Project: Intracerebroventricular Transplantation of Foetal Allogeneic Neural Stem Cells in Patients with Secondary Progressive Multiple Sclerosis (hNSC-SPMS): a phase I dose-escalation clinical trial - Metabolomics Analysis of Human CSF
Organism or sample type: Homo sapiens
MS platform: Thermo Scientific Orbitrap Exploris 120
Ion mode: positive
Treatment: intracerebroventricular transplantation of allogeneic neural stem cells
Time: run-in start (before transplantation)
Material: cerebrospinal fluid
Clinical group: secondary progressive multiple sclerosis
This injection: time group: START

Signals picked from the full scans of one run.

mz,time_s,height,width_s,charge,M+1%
120.081,43,1.8e5,1,-,-
242.982,43,1.6e5,1,-,-
269.211,43,1.5e5,68,-,-
146.081,43,1.4e5,2,-,-
143.034,43,1.1e5,4,-,-
118.050,43,9.5e4,2,-,-
111.055,43,8.5e4,1,-,-
180.069,43,7.6e4,1,-,-
94.045,43,6.8e4,1,-,-
158.154,43,6.0e4,4,-,-
212.043,43,5.9e4,2,-,-
635.148,43,5.5e4,2,-,-
135.003,43,5.4e5,2,-,-
250.038,43,4.6e5,1,-,-
132.987,43,4.0e5,1,-,-
102.055,43,2.1e5,69,-,-
446.120,43,1.9e5,68,-,-
128.071,43,1.4e5,6,-,-
272.020,43,1.2e5,1,-,-
168.064,43,1.1e5,1,-,-
151.035,43,9.8e4,15,-,-
294.002,43,5.7e4,1,-,-
199.180,43,4.5e4,66,-,-
233.982,43,9.8e4,2,-,-
200.859,43,8.4e4,4,-,-
249.046,43,8.3e4,3,-,-
265.023,43,7.8e4,4,-,-
373.025,43,7.1e4,1,-,-
195.123,43,5.8e4,2,-,-
634.151,43,5.2e4,2,-,-
75.063,43,3.9e4,1,-,-
649.124,43,3.9e4,2,-,-
284.295,43,3.8e4,58,-,-
285.242,43,1.1e5,49,-,-
594.158,43,7.9e4,68,1,62
172.133,44,1.9e5,3,-,-
374.735,44,7.9e4,6,-,-
441.188,44,7.1e4,3,-,-
432.694,44,6.2e4,6,-,-
370.741,44,6.1e4,4,-,-
272.795,44,3.8e4,4,-,-
316.776,44,7.8e4,6,-,-
170.118,44,7.6e4,4,-,-
239.149,44,5.4e4,4,-,-
170.970,44,4.7e4,3,-,-
260.815,44,4.2e4,4,-,-
181.072,44,2.4e5,5,-,-
265.998,44,1.3e5,2,-,-
582.208,44,7.3e4,3,1,47
175.090,44,6.4e4,67,-,-
477.146,44,2.9e5,11,1,35
476.322,45,4.9e4,4,-,-
185.128,45,7.9e4,2,-,-
491.162,45,4.1e4,6,-,-
434.691,45,3.9e4,4,-,-
479.143,46,5.4e4,10,-,-
312.782,46,6.9e4,6,-,-
430.697,46,6.2e4,6,-,-
314.779,46,1.2e5,6,-,-
147.003,46,7.3e4,2,-,-
258.980,47,2.3e5,3,-,-
212.043,47,5.2e4,6,-,-
236.998,47,5.6e5,4,1,7
593.158,47,1.6e5,68,-,-
174.953,47,1.3e5,8,-,-
316.939,47,9.7e4,4,-,-
667.177,47,8.7e4,68,-,-
167.013,47,4.5e4,17,-,-
174.957,48,1.2e5,10,-,-
175.955,48,6.9e4,9,-,-
172.956,48,4.0e5,9,-,-
149.940,48,5.7e4,9,-,-
203.975,48,5.5e4,7,-,-
136.062,48,1.2e5,42,-,-
131.930,48,8.2e4,9,-,-
110.522,48,4.4e4,3,-,-
73.532,49,1.3e5,6,-,-
99.014,49,9.4e4,2,-,-
105.520,49,5.8e4,5,-,-
94.045,49,2.1e5,6,-,-
90.008,49,6.5e4,4,-,-
134.039,49,4.6e4,5,-,-
82.537,49,7.1e5,7,-,-
127.979,50,6.2e4,5,-,-
182.029,50,5.4e4,5,-,-
99.014,50,9.9e4,1,-,-
158.998,50,5.9e4,5,-,-
177.008,50,4.8e4,4,-,-
266.884,50,4.1e4,4,-,-
186.009,50,6.3e4,5,-,-
214.004,51,9.4e4,5,-,-
126.972,51,1.5e5,5,-,-
177.039,51,1.5e5,3,-,-
162.993,51,6.4e4,6,-,-
173.977,51,4.6e4,5,-,-
170.982,52,1.1e5,5,-,-
275.889,52,4.1e4,4,-,-
270.977,52,3.9e4,3,-,-
190.988,52,2.3e5,5,-,-
173.980,52,9.0e4,5,-,-
